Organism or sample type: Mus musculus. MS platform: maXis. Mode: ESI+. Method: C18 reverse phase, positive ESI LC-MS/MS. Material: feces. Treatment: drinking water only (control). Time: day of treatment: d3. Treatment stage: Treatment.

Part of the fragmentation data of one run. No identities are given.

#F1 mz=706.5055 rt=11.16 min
706.5061	100
447.3030	7
438.2993	5
505.3491	5
380.2565	5
409.2780	5
621.4388	4
496.3474	4
525.3655	4
389.2650	4
563.3971	4
409.7829	4
554.3859	4
496.8433	4
467.8241	3
438.7998	3
467.3222	3
351.2336	3

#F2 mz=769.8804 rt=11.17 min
769.8809	100
721.1824	14
721.5192	10
722.1921	7
446.3001	6
720.8453	6
563.3891	6
402.2830	4
753.5213	4
491.3390	4
482.3353	4
533.8616	4
467.3236	4
554.3935	4
637.4229	4
467.8271	4
388.2596	4
371.2610	4

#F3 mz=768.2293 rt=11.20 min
721.5172	100
721.1764	60
720.8431	47
505.3469	43
721.8483	29
446.2908	28
511.3390	28
424.2829	27
562.3911	26
409.2843	22
389.2634	21
621.4386	21
351.2308	20
764.5324	20
525.3675	19
417.2775	19
463.3023	19
525.8695	19

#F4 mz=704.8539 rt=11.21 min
679.4807	100
467.3223	84
380.2574	78
409.2801	77
389.2650	76
621.4386	72
447.3078	70
438.3012	67
525.3698	53
496.3423	49
438.8018	47
117.0941	47
505.3501	45
467.8253	41
563.3939	39
496.8512	37
233.1815	34
371.2542	33

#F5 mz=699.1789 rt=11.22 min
447.3060	100
496.3452	69
380.2558	52
505.3516	50
554.8878	47
438.8020	47
438.3032	44
409.2807	44
400.2737	43
389.2657	40
467.3248	37
496.8474	34
175.1390	33
233.1824	32
679.4780	30
409.7731	28
313.2057	28
350.2278	27

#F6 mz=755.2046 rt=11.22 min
755.2047	100
706.8403	19
706.5007	18
707.1704	13
706.1714	12
737.5212	10
438.3074	8
467.3203	7
496.3433	6
569.9064	6
569.3850	5
482.3389	5
343.2220	5
380.2570	4
453.3022	4
707.5030	4
749.3185	4
453.8104	4

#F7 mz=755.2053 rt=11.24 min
755.2057	100
706.5013	22
706.8391	15
707.1688	10
706.1757	9
186.1334	9
737.5146	7
707.5082	7
496.3459	6
467.8283	5
540.3718	5
409.2790	5
467.3112	5
453.3067	5
526.3679	5
593.3994	5
511.8585	5
395.2698	4

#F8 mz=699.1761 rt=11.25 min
438.3002	100
409.2791	80
467.3245	79
447.3066	66
409.7773	60
525.8632	59
175.1378	56
215.1479	56
679.4817	53
525.3602	52
496.3456	47
117.0945	47
612.4225	44
439.3030	41
563.3911	41
389.2612	41
438.7997	40
621.4300	40

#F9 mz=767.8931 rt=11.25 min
720.8459	100
721.5127	82
721.1809	71
721.8523	58
706.5029	47
417.2741	47
108.0877	47
620.4219	43
133.0916	41
157.1238	40
490.3507	39
313.2089	38
395.2571	38
453.3128	35
475.8232	35
482.8243	35
505.3522	34
583.4033	34

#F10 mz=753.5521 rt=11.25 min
706.5048	100
706.1733	71
706.8378	52
707.1752	36
482.3308	17
505.3572	16
496.3432	16
750.5256	15
447.3058	15
389.2642	14
621.4453	14
177.1208	13
593.4091	12
679.4919	12
351.2357	12
535.3587	11
99.0834	11
707.5114	11

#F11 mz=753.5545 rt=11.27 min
706.1693	100
706.5036	82
706.8404	51
707.1733	41
409.2811	21
511.3531	17
750.5342	16
467.3239	15
438.3000	15
431.2910	14
750.2684	13
419.2775	12
389.2628	12
482.3355	12
651.4398	12
453.3117	11
706.2803	11
622.4491	11

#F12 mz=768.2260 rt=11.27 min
721.1795	100
117.0941	90
438.3034	90
720.8544	75
721.5162	67
380.2592	62
505.3489	58
467.3213	55
764.7532	55
721.8466	53
562.3825	47
453.8170	44
359.2425	43
706.5825	43
446.8062	43
737.5205	42
540.3622	42
402.2662	41

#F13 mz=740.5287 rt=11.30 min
740.5329	100
375.2525	15
409.2744	13
489.3402	13
431.2928	13
737.5148	12
518.3568	12
605.4263	11
87.0490	10
612.4207	9
679.4822	9
517.2365	9
402.2704	9
351.7392	9
439.3173	8
380.7662	8
447.3070	8
520.9506	8

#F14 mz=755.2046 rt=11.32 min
755.2056	100
706.5006	14
424.2801	6
706.1682	6
706.8364	5
496.3413	4
453.3044	4
438.3015	4
569.3865	4
707.1771	4
447.3044	4
477.3168	4
409.2758	3
505.3461	3
99.0834	3
431.2933	3
482.3285	3
424.7881	3

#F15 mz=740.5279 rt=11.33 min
740.5272	100
402.2739	8
496.3473	7
431.2929	7
380.2630	6
621.4385	6
518.3642	5
409.2780	5
467.3081	5
525.3627	5
737.2635	5
433.2850	5
737.0083	4
737.5222	4
99.0805	4
117.0923	4
736.0808	4
518.8522	4

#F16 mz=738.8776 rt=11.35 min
431.7946	100
117.0937	93
467.3263	88
175.1380	86
576.4033	86
380.2562	80
389.2606	80
518.8671	76
736.7687	75
157.1255	74
505.3502	74
489.8329	70
518.3607	69
447.3044	68
273.1925	64
186.1316	60
373.2457	60
433.2949	60

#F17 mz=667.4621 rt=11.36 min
667.4633	100
388.2461	30
163.0037	27
569.8768	27
319.1810	25
438.3059	25
487.3163	22
373.2462	19
380.3001	18
175.1367	18
432.2862	18
504.3363	18
389.7399	17
379.7537	17
609.2504	17
663.9513	17
360.7224	16
482.8240	16

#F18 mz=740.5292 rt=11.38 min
740.5293	100
489.3403	5
431.7941	4
447.3074	4
737.5183	4
402.7729	4
431.2932	4
518.3585	4
380.2592	3
737.0005	3
554.3922	3
433.2897	3
547.3757	3
547.8838	3
496.3503	3
389.2689	3
118.0989	3
400.7767	2

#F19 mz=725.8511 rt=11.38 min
725.8533	100
706.5098	12
706.1686	12
409.2771	9
707.1743	7
409.7800	7
447.3055	7
496.8614	6
380.2529	6
505.3466	6
583.3998	6
496.3457	5
554.3790	5
117.0932	5
467.3271	4
679.4848	4
331.2231	4
689.2236	4

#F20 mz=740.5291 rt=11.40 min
740.5289	100
431.2939	4
496.3457	4
525.3666	4
467.3221	3
373.2455	3
489.3340	3
547.3854	3
460.3133	3
409.2816	3
375.2440	3
489.8459	3
505.3521	3
491.3340	3
563.3976	3
576.4107	2
518.3591	2
380.2574	2

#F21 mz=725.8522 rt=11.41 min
725.8531	100
409.2782	8
496.3433	7
525.3644	6
706.1694	5
679.4832	5
505.3481	5
438.3027	5
706.4974	5
117.0943	5
467.3228	4
554.8848	4
706.8547	4
351.2380	3
380.2545	3
175.1355	3
313.2117	3
389.2596	3

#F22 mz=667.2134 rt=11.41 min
667.2121	100
395.2564	26
590.4158	22
368.9077	21
316.7078	21
657.9566	21
345.2147	21
482.3322	20
373.2235	20
87.0571	19
311.2198	19
402.2647	19
474.4954	18
599.4023	18
139.0822	18
503.3282	18
600.9082	18
410.2707	18

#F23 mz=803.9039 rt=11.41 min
803.9025	100
755.1929	23
755.5496	19
468.3121	17
315.7109	12
438.7940	11
621.4323	10
754.8792	10
725.5271	9
488.3309	9
795.5417	9
741.1987	8
489.3447	8
726.1941	8
129.0569	8
89.0588	7
504.8503	7
755.8810	7

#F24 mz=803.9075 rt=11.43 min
803.9073	100
740.5276	11
389.2657	10
726.5247	10
410.2817	10
438.8010	10
409.2722	9
475.8271	9
755.2062	9
496.3393	9
725.8530	9
446.3058	9
526.3598	8
755.5379	7
409.7787	7
665.4649	7
672.1176	7
438.3024	6

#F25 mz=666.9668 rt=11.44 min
666.9686	100
489.3395	33
453.3065	30
255.1720	28
555.3784	25
313.2079	24
603.4314	24
467.3172	24
175.1397	23
439.2879	23
569.3800	22
161.0870	21
380.7664	20
387.2590	20
454.8022	20
585.3486	20
215.1392	20
552.7111	19

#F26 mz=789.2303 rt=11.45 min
789.2285	100
740.5291	25
740.8553	16
740.1887	13
359.2349	8
741.2057	7
194.1263	6
409.7847	6
475.3225	6
554.3950	5
741.5156	5
380.2487	5
175.1378	5
511.3507	5
747.1546	5
504.3396	5
99.0822	4
438.2992	4

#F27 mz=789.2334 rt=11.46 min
789.2333	100
740.5186	28
740.8779	12
741.1932	10
540.3692	9
99.0845	9
505.3526	8
504.3354	8
742.1879	8
117.0956	8
740.1964	8
503.3398	7
438.2965	7
446.3027	7
740.8569	7
725.5207	6
446.8009	6
521.3586	6

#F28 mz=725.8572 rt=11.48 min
725.8569	100
438.3044	4
380.2610	4
447.3094	3
467.3251	3
679.4858	3
525.3683	3
409.2830	3
389.2634	2
467.8265	2
563.3965	2
505.3533	2
438.8045	2
186.1320	2
342.2270	2
554.3875	2
175.1394	2
409.7870	2

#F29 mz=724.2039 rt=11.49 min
380.2605	100
467.3253	98
438.3048	97
409.2802	70
447.3120	68
175.1388	67
438.8058	66
621.4408	57
496.3460	56
505.3546	55
496.8513	54
467.8251	53
389.2649	50
554.8889	50
331.2215	43
244.1729	41
563.3974	41
351.2385	39

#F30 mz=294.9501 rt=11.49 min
115.9685	100
117.9630	57
229.9669	22
119.9587	19
135.9786	14
211.9527	11
249.9776	11
265.9871	11
158.9665	10
133.9801	10
213.9518	10
231.9596	10
116.9715	9
137.1019	9
121.1055	9
247.9681	9
215.0981	9
173.1099	9

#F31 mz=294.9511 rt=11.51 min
115.9683	100
117.9641	66
119.9609	28
133.9796	19
158.9695	15
211.9554	14
254.3024	13
247.9796	12
130.0740	12
222.1324	12
203.0895	11
229.9609	10
230.9621	10
293.2149	10
92.9510	10
116.9787	9
236.1665	9
156.0712	9

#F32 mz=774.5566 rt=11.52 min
774.5561	100
726.1898	27
725.8563	26
725.5256	24
726.8547	15
726.5277	12
117.0959	11
482.3315	10
453.3109	9
496.3503	8
749.0352	7
438.2943	7
390.2655	6
505.3443	6
709.4954	6
447.3107	6
351.2422	6
583.9103	6

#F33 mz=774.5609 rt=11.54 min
774.5594	100
726.1942	20
725.5261	19
725.8568	17
726.5273	13
726.8632	8
395.2649	8
525.8693	6
175.1405	5
496.8536	5
395.7619	5
482.3378	5
598.4263	5
313.2175	5
727.1934	5
380.2578	5
424.3013	4
540.3814	4

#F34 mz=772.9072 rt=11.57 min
725.8563	100
725.5281	91
726.1916	68
726.5313	36
366.2453	18
737.5390	16
386.7588	14
424.2924	14
525.3685	14
453.3146	13
540.8781	13
482.3314	13
186.1362	12
438.2969	11
380.2551	11
389.2701	11
460.3243	11
569.4019	10

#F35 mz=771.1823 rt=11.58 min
725.8615	100
726.5288	91
726.1899	88
725.5238	68
511.3584	27
453.3120	23
482.3386	21
621.4424	19
598.4066	18
396.2621	17
467.3213	17
424.2952	17
727.2033	16
569.3982	15
431.2961	15
726.8473	15
525.8619	15
583.4069	15

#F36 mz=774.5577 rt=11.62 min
774.5593	100
725.8566	19
725.5213	9
726.1916	7
726.8522	6
511.8465	6
737.5292	5
505.3533	5
651.4578	5
438.3124	5
371.2474	5
409.2762	5
395.7646	4
395.2629	4
366.2413	4
230.1582	4
419.2734	4
627.9349	4

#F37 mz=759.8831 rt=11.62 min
759.8818	100
725.5190	12
179.1201	12
461.3222	11
431.2876	9
117.0943	9
389.2616	9
496.3491	8
460.8235	7
433.2923	7
317.2058	7
313.7173	6
754.0654	6
754.4367	6
549.4053	6
632.4625	6
380.7765	6
438.7911	6

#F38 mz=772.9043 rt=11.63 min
725.5251	100
725.8621	91
726.1957	42
726.5248	25
402.2787	23
569.3932	19
157.1260	18
525.3801	17
489.3296	16
769.5586	16
477.3267	16
569.9001	15
621.4355	15
505.3628	14
303.1943	14
438.2980	14
627.4266	14
482.8282	13

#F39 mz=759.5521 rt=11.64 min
759.5500	100
433.2959	7
496.3525	6
692.4858	5
505.3458	5
99.0843	5
737.5258	5
721.5167	5
431.2921	4
720.3843	4
375.2510	4
487.8533	4
373.7580	4
576.3984	4
723.5172	4
729.0148	4
402.7958	4
447.3070	4

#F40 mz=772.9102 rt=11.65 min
725.5210	100
725.8610	96
726.1981	72
424.2878	35
395.2672	32
525.3740	30
726.5297	29
496.8495	25
482.3339	24
395.7673	23
569.4094	23
402.7798	22
453.3123	21
641.9587	20
496.3455	20
343.2417	18
767.5634	18
724.8501	17

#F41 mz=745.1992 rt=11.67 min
745.1987	100
496.3372	17
725.8559	17
725.5218	16
525.3666	10
554.3904	9
563.3885	8
526.8969	8
371.2487	8
496.8532	7
438.3006	7
389.2607	7
737.5266	6
447.3011	6
621.4338	6
467.3176	6
741.2252	6
157.1122	5

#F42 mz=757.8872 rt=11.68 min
409.2767	100
373.2493	60
460.3135	56
438.3048	52
380.2563	51
554.3804	48
402.2663	46
496.3448	46
186.1331	43
409.7786	41
576.9015	40
447.3018	40
666.4614	38
371.2492	37
549.3752	37
554.4216	36
737.5243	35
496.8419	35

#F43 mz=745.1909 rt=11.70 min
745.1894	100
186.1301	10
496.3329	10
467.3120	9
725.5075	8
505.3462	8
380.2521	7
438.7970	7
612.4158	6
725.8484	6
525.3601	5
525.8600	5
157.1258	5
726.2004	5
438.2950	5
563.3882	5
215.1447	4
679.4768	4

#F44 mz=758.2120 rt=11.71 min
460.3040	100
554.3864	73
489.3372	64
518.8630	61
186.1240	54
266.1875	51
375.2471	50
431.7899	50
389.2591	46
737.5160	46
491.3319	42
518.3502	42
402.7778	41
576.9016	41
342.2224	40
344.7261	40
612.9231	40
372.2394	39

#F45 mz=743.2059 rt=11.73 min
583.9020	100
525.3624	85
467.3199	80
389.2616	78
496.3382	76
409.2738	67
505.3413	65
438.2946	58
331.2156	56
737.5090	54
740.2488	53
380.2507	47
740.5197	46
371.2495	46
117.0927	45
563.3943	42
157.1249	40
380.7564	40

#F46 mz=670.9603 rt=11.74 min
670.9610	100
667.4280	42
117.0922	32
584.9193	28
668.1214	26
511.3428	25
650.9318	24
640.7015	23
158.9676	23
489.3282	23
591.9081	23
186.1257	22
330.7285	22
482.3174	22
375.2465	22
406.9553	21
567.8990	21
475.3268	20

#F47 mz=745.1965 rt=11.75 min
745.1974	100
438.2973	11
496.3399	7
505.3474	6
467.3189	6
409.2738	5
447.3015	5
380.2517	4
525.3605	4
737.5228	4
313.2083	4
409.7769	3
525.8608	3
438.8019	3
389.2604	3
699.4881	3
467.8228	3
554.3784	3

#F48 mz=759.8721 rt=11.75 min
759.8745	100
431.2868	9
518.3600	8
117.0933	7
402.2663	6
547.3717	5
438.2970	5
525.3647	5
115.0768	4
380.7622	4
433.2907	4
389.2618	4
489.3336	4
447.3020	4
490.3401	3
547.8712	3
380.2565	3
692.9756	3

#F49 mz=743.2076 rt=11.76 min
438.2969	100
389.2633	78
737.5236	76
496.3405	76
447.3052	75
186.1286	75
525.8700	70
175.1371	60
505.3425	56
313.2067	52
380.2536	51
621.4307	51
115.0772	47
554.3863	47
740.5001	45
563.3881	44
380.7592	43
583.4119	42

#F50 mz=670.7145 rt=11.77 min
670.7098	100
583.9121	14
609.3913	13
667.4092	13
396.9454	12
388.2482	12
668.5086	11
496.3388	11
453.2910	9
602.1387	9
293.1769	9
342.7389	9
431.2846	9
381.2527	9
264.1523	9
377.2380	9
460.3044	9
554.4005	8

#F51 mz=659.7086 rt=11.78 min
659.7117	100
526.3576	24
525.3820	23
488.3517	22
186.1353	19
255.0693	18
476.8225	17
627.4258	17
331.2192	17
469.5273	17
415.9264	17
647.7857	16
467.8366	16
396.2854	16
289.1715	16
411.3334	16
570.7493	16
415.2658	15

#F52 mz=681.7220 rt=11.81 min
681.7206	100
409.2731	33
505.3298	30
469.3178	27
343.2369	25
556.3554	24
445.9615	23
404.2677	23
585.4064	21
257.0957	21
300.0216	21
339.8677	20
347.2223	20
499.6762	20
409.7744	20
133.0863	19
525.3574	19
186.1271	18

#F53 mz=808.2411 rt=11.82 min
808.2347	100
759.8753	48
760.5449	39
446.3058	33
388.7546	28
744.8523	26
759.5325	25
745.2040	24
670.9672	21
569.4248	21
679.4733	21
233.1866	20
706.7034	20
590.1028	20
591.8958	20
753.5170	20
233.8205	20
360.2220	20

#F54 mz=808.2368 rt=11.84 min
808.2361	100
760.5284	43
760.2141	36
759.8727	27
745.1707	22
759.5438	22
754.5153	21
409.2711	20
475.3330	20
592.3935	19
525.8690	17
591.4213	17
649.4607	15
724.4858	15
475.8109	15
525.3950	15
713.9669	14
224.0718	14

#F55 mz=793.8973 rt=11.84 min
793.8955	100
745.1982	50
745.5450	33
744.8608	26
746.1833	16
745.5324	15
745.8699	14
438.2948	13
554.4012	11
380.2524	10
424.2759	9
429.2892	8
511.3484	8
386.2614	8
744.4142	8
679.4920	8
525.8715	7
709.4694	7

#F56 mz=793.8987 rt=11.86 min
793.8954	100
745.1970	39
745.5314	37
554.3820	17
409.2737	15
745.8863	15
505.3499	14
569.8854	12
744.8687	12
419.2756	11
389.2585	10
461.3181	10
746.2045	10
574.9025	9
612.4344	9
790.5731	9
175.1424	9
273.2036	8

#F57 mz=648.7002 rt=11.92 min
648.6971	100
374.2365	23
373.2430	23
263.1841	21
554.3898	20
597.9658	20
90.9785	19
316.7029	18
582.5828	18
618.9879	18
453.3010	18
496.3420	17
612.4421	17
470.3021	17
525.8870	17
568.4045	17
473.9852	17
439.8025	16

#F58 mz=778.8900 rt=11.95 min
778.8881	100
489.3288	53
467.3379	45
490.3211	39
375.2504	32
576.4048	30
525.3655	27
554.3076	25
554.8870	25
596.4211	24
335.2142	23
468.3204	23
431.7931	23
723.5016	22
409.2705	21
760.2489	21
777.0315	21
237.1669	20

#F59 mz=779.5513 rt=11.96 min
779.5531	100
244.1703	21
489.3396	20
273.1912	19
402.2714	19
438.2968	17
680.4841	14
505.3594	14
760.1968	13
402.3463	13
776.5317	13
409.3188	13
718.2377	13
357.2691	12
547.3843	12
576.4135	12
467.3402	12
648.7911	12

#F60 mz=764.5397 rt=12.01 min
764.5450	100
496.3398	15
525.3633	13
554.3757	13
409.2725	13
744.8572	11
525.8716	9
745.1957	9
409.7805	9
467.8211	8
330.8848	8
583.4049	8
342.2304	8
380.2634	8
447.3025	8
546.3912	7
244.1792	7
737.5180	7

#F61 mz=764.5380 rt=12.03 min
764.5392	100
409.2821	11
744.8474	10
380.2534	7
178.1442	7
525.3488	7
438.2917	7
313.2120	7
554.3863	6
738.5004	6
563.3858	6
583.4020	6
158.9674	5
699.9882	5
455.2585	5
409.7794	5
411.2895	5
439.3047	5

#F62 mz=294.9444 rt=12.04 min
115.9663	100
117.9614	30
229.9616	18
158.9642	15
211.9506	13
119.9552	10
122.9281	10
172.0930	9
161.9816	9
224.1233	9
98.9599	8
116.9886	8
213.9469	8
165.0218	8
135.9717	8
293.1985	8
178.1412	8
163.1247	7

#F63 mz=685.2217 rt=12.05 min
685.2220	100
446.2903	22
569.8781	18
534.3409	18
467.3194	17
99.0845	15
491.3384	15
682.4445	14
351.2314	14
287.2144	13
363.9633	13
671.4636	13
628.7793	12
345.1992	12
467.2850	12
157.1252	12
418.2606	12
488.9925	12

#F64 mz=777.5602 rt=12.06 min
447.3039	100
431.2873	90
496.3520	85
665.4510	79
525.3579	78
467.3126	72
492.3331	68
117.0919	67
774.1882	65
490.3343	63
774.4841	62
525.8505	61
550.3826	61
518.8510	56
576.9008	55
737.5091	54
223.1363	52
342.7289	52

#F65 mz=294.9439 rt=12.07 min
115.9655	100
117.9630	57
229.9594	36
119.9576	35
98.9620	13
133.9768	13
211.9511	12
109.1016	10
135.9706	10
212.1481	9
159.9740	9
231.9571	8
125.9664	8
187.9594	8
254.1691	8
116.9856	8
116.9565	7
249.1422	7

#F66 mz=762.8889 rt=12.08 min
438.2937	100
186.1298	73
737.5193	73
117.0914	70
467.3199	64
525.3563	64
389.2578	60
380.2557	56
641.4486	56
496.3419	54
447.2947	50
439.2932	50
745.1932	45
554.3850	44
409.2757	43
679.4668	41
438.8034	41
516.3558	41

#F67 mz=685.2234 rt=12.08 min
685.2230	100
496.3532	18
367.7319	18
662.9555	18
435.2043	17
599.4182	17
665.8199	17
620.1261	17
468.6530	16
540.3599	16
554.8743	16
561.8878	16
373.2420	15
411.1803	15
411.9305	15
511.8380	15
682.4672	15
423.1541	15

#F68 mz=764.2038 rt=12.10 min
764.2042	100
525.3574	7
496.3384	7
467.3168	6
583.4019	6
438.2953	6
380.2517	6
186.1290	5
505.3380	4
371.2458	4
389.2544	4
467.8110	4
680.4844	4
679.4684	4
661.4604	4
133.0952	4
175.1356	3
429.2880	3

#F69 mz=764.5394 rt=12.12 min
764.5386	100
409.2762	7
496.8420	6
438.2957	6
186.1240	5
467.3165	5
380.2524	5
496.3354	5
438.7965	4
447.2997	4
215.1479	4
737.5161	4
380.7464	4
497.3491	4
505.3476	4
175.1358	3
554.3829	3
583.4008	3

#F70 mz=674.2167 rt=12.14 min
674.2136	100
158.9646	15
505.3351	14
570.3864	14
395.7629	12
446.8012	12
511.3406	12
278.1799	12
436.2663	11
425.7627	11
612.4354	11
658.2388	11
569.8783	11
351.2310	11
550.9984	11
555.8763	11
406.9420	11
511.8426	11

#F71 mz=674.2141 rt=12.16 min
674.2147	100
431.2811	35
134.0531	26
599.3879	24
664.4399	22
401.9326	21
174.0784	20
391.9123	19
374.2382	18
353.2308	18
419.2654	18
426.8215	18
545.3920	18
579.6734	18
605.4409	17
504.8525	17
576.9168	17
415.2735	17

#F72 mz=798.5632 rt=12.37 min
798.5611	100
467.3130	20
605.9157	16
525.3674	16
548.1416	15
117.0902	13
431.2911	13
237.1770	13
266.1930	12
745.5144	12
244.1653	12
518.3503	12
409.7662	11
460.3158	11
739.5393	11
737.5620	11
793.8782	11
301.1387	11

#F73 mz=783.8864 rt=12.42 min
783.8860	100
438.2899	14
496.3391	12
467.3215	12
447.2956	9
186.1494	8
389.2520	8
458.3166	8
379.7449	7
215.1465	7
578.2716	7
778.9869	7
371.2393	7
409.7717	7
438.7936	7
525.3569	7
582.3854	7
496.8441	7

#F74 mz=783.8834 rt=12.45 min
783.8872	100
525.3563	19
438.3046	17
389.2597	16
467.3153	14
583.4011	11
409.2865	11
496.3286	11
525.8577	10
554.3826	10
554.9155	10
526.3549	9
621.4199	9
295.0906	8
496.8434	8
622.4417	8
247.8363	8
157.1268	8
